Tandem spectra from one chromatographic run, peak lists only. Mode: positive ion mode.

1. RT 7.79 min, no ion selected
1043.60/1000

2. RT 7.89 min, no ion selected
408.50/1000
455.20/1000
486.00/1000

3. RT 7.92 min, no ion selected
1025.90/1000

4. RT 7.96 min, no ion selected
760.70/1000

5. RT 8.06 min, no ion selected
454.30/1000
402.30/500
465.70/500
473.00/500
486.10/500
661.00/500

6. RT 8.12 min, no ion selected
454.40/1000

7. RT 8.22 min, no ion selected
454.00/1000
488.30/667
457.10/333

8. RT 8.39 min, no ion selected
754.60/1000
426.10/500
454.60/500
603.60/500

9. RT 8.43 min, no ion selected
693.60/1000

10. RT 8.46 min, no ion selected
479.00/1000
712.30/1000

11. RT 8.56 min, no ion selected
440.40/1000

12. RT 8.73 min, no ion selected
454.30/1000
453.70/500
486.80/500
487.00/500
1173.10/500

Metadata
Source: Mus musculus
Instrument: ABI Sciex 4000 QTrap
Sample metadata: material: cultured mouse embryonic fibroblasts; method: reversed phase, PE detection; chromatography: Reversed phase; Aquity BEH C18 (150 × 1.0 mm, 1.7 μm)
Dataset: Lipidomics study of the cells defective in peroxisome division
